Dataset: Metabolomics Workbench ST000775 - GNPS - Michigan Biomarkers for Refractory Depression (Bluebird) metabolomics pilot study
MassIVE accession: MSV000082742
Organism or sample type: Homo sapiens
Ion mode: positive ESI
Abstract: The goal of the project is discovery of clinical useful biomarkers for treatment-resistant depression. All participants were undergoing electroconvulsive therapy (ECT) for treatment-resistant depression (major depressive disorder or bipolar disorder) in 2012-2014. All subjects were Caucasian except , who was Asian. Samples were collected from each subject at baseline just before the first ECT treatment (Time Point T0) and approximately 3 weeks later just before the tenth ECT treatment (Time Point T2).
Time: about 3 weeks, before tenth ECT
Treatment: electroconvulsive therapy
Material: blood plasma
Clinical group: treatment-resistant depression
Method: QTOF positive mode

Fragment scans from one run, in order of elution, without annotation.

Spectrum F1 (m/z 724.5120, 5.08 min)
724.517	999
683.229	217
462.985	51
707.452	31
184.071	26
671.386	24
665.431	24
707.414	18
665.466	18
576.248	17
415.247	14
400.977	14
197.083	13
662.297	12
105.070	12
283.262	12
184.080	11
625.430	10
201.109	10
59.064	9
83.085	8
707.512	6
683.276	6
59.072	5

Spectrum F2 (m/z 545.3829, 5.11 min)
545.389	999
485.361	129
351.291	87
59.061	80
427.007	72
425.181	72
397.058	70
195.035	49

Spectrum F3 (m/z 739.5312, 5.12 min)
739.530	999
680.477	431
556.473	399
697.535	128
638.419	61
680.430	42
616.447	40
195.040	23
185.081	22
688.041	21

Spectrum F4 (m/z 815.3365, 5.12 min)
815.334	999
195.036	799
603.030	166
427.004	46
621.025	45
116.966	40
427.041	34
686.363	32
184.071	31
152.990	30
697.514	30
797.024	29
797.056	24
134.980	21
798.494	20

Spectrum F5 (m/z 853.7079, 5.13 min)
541.395	999
853.704	916
836.683	553
697.526	115
233.178	110
175.132	93
117.093	66
184.071	65
291.217	48
349.269	44
407.300	35
195.033	27

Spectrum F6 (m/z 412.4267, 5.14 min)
59.063	999
412.422	955
293.007	792
217.017	710
218.021	691
232.982	661
352.044	511
100.112	271
250.992	213
395.384	150
311.027	148
395.247	134
292.010	115
395.352	114
218.113	106
146.878	87
83.091	59
395.290	57
109.103	45
148.894	44
395.229	43
97.101	43
210.159	31
352.178	27
152.991	27
339.332	27
217.076	21

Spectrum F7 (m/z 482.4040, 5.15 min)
482.403	999
283.174	398
447.371	241
465.375	144
89.063	110
465.399	88
177.116	67
441.292	57
133.090	49
441.313	37
383.319	32
258.130	26
59.062	13
209.038	12
177.127	11
97.114	8

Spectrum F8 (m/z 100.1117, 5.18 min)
55.058	999
83.087	801
100.115	592
53.041	48

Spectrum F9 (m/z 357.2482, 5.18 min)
357.251	999
162.948	469
348.239	284
296.952	215
184.072	169
340.329	128
222.017	124
269.014	91
348.254	65
118.921	60
163.124	53
79.056	37
348.749	26
340.348	26
71.088	23
225.126	21
123.120	15
86.106	13
59.059	11

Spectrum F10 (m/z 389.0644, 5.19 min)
195.036	999
116.968	308
371.053	230
389.063	69
134.979	42

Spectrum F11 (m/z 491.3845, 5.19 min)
491.383	999
59.063	416
456.322	206
195.038	101
431.003	75
100.120	60
459.386	52
250.125	38
421.171	25

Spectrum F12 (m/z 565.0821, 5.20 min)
371.053	999
195.036	223
329.009	101
565.084	53
310.996	52
268.946	29
353.037	28
116.969	27

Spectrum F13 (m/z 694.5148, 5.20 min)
694.517	999
579.534	727
492.484	109
664.979	90
474.473	82
654.401	81
448.788	60
492.465	59
474.458	52
474.499	36
654.440	29
458.406	24
407.255	23
475.454	22
458.418	19
474.436	15

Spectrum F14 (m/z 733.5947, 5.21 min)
675.543	999
184.073	415
733.591	214

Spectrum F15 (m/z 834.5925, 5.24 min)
834.589	999
816.579	960
492.476	903
510.487	155
236.237	150
264.268	120
474.465	102
774.514	81
654.532	46
462.465	29

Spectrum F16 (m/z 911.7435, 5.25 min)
599.436	999
911.749	964
894.723	315
175.133	81
291.219	70
233.172	61
349.256	44
117.092	38

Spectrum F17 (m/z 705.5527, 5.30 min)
705.556	999
184.073	322
185.078	21
186.076	21
687.552	12
125.001	8

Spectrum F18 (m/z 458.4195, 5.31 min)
458.414	999
325.309	151
174.148	114
156.138	33
397.990	20
315.986	18
441.387	17
98.100	12
423.411	8
192.159	8
59.055	7
423.386	6
57.077	6
156.156	6

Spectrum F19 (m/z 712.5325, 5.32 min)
701.555	999
184.074	578
712.534	570
664.474	416
540.474	282
541.472	39
702.569	37
86.096	29
500.495	25
702.541	22
665.482	22

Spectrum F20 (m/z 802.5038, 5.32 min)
802.506	999
784.589	260
740.513	161
184.075	132
740.478	54
743.443	39
664.459	37
503.301	37
744.550	34
504.309	32
444.206	24
724.524	22
680.425	21
653.235	21
619.448	20
503.273	18
500.498	18
445.230	17
784.529	17
723.545	17
444.237	13
185.075	11
683.428	11
104.105	9
664.487	8
772.495	6
723.497	6
723.520	6

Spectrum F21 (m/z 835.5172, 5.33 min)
575.501	999
775.475	804
775.503	331
777.492	100
723.525	96
184.070	83
775.419	78
724.556	64
723.552	64
371.055	64
264.272	58
776.606	56
804.365	45
511.491	45
664.479	41
817.618	34
503.290	27
475.469	26
220.178	24
817.559	23
799.557	23
777.641	22
721.034	21

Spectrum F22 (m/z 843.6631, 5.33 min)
559.380	999
739.508	976
826.634	707
503.288	465
783.551	305
444.221	245
723.532	187
447.257	87
184.069	80
785.582	76
664.468	66
177.114	46
277.214	33
724.467	33
723.573	30
175.101	29
471.324	25
458.241	25
277.230	24
702.586	23
785.538	22
559.440	21

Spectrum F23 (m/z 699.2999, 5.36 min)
184.074	999
675.548	820
516.469	717
601.499	580
59.065	566
697.531	417
579.525	380
195.032	220
597.481	193

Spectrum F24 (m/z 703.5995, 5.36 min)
184.073	999
185.076	339
186.077	140
685.550	39
125.000	26
701.313	25

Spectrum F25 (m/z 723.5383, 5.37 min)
723.536	999
664.464	350
540.472	264
721.218	9
500.482	8

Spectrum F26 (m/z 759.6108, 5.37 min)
701.555	999
184.074	310

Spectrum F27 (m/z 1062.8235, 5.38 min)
723.535	999
701.556	904
1062.819	616
184.072	193
664.456	171
724.531	76
666.442	39
540.459	37
898.468	26
665.455	22
1042.008	21

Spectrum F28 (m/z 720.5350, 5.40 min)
720.533	999
621.343	513
518.491	99
690.992	94
500.484	90
100.114	80
184.074	75
680.429	38
461.790	28
500.463	25
262.252	14
280.267	12
650.420	10

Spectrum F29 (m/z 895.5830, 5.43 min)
701.556	999
895.583	247
184.073	202
699.311	22

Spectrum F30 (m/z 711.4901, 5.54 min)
652.466	999
528.474	652

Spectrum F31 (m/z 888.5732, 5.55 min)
888.575	999
830.569	128
803.546	55
828.464	43
441.306	38
826.520	36
59.062	22
828.420	21
442.294	19
645.425	18
184.084	17
520.271	16
881.634	16
694.515	16
470.370	16
830.502	16
830.604	16
803.532	15
711.511	14
694.567	14
611.465	13
803.502	10
694.487	10
689.557	9
605.410	9
574.245	9
104.108	7
857.513	5

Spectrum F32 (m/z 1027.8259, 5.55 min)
1027.834	999
715.516	722
1010.793	245
1010.838	151
711.535	96
175.132	48
581.533	47
291.215	36
847.523	27
712.564	25
233.180	21
833.551	20
811.457	20
811.497	20
639.460	18
233.165	15

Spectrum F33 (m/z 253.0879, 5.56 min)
195.037	999
116.969	748
59.064	443
253.092	93
134.979	67
88.938	36
152.990	30
114.954	21

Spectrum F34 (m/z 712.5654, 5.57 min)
653.470	999
529.479	647
528.466	93
652.466	84
571.466	40
710.246	29
710.289	28
528.496	25
146.984	22

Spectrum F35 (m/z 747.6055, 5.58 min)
689.555	999
747.599	932
184.074	688
729.571	53

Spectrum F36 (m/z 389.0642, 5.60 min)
195.036	999
116.969	312
371.054	205
389.065	65
134.979	47

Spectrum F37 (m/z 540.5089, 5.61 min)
327.210	999
540.509	898
327.191	827
59.063	502
195.035	361
165.096	342
177.114	253
89.061	252
523.418	174
59.077	146
133.087	132
264.268	62
239.140	59

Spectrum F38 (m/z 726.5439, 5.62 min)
726.548	999
667.504	193
543.498	103
667.443	97
532.413	91
711.536	50
146.979	49
184.071	48
543.479	44
667.379	43
184.081	34
532.445	29
666.471	21
543.523	19
514.429	19
165.091	16
711.559	11
612.467	10
531.243	10

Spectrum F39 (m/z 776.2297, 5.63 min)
776.226	999
371.098	442
355.069	382
429.087	211
445.119	189
281.048	155
341.021	150
503.106	127
741.190	115
593.447	102
717.438	88
184.073	66
267.000	64
223.064	60
297.082	53
519.128	45
415.037	33
730.543	29
389.115	23
221.085	16
359.031	15
299.060	15
285.011	14
717.489	13
730.513	12
146.984	12
149.047	12
519.160	11
725.137	10
725.177	10
324.985	10
73.049	9
593.490	9

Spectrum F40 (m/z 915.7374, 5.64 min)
469.355	999
721.572	726
469.320	546
884.481	402
857.581	198
819.846	194
720.589	136
591.226	123
237.081	104
851.582	99
469.392	73
749.519	46
720.559	45
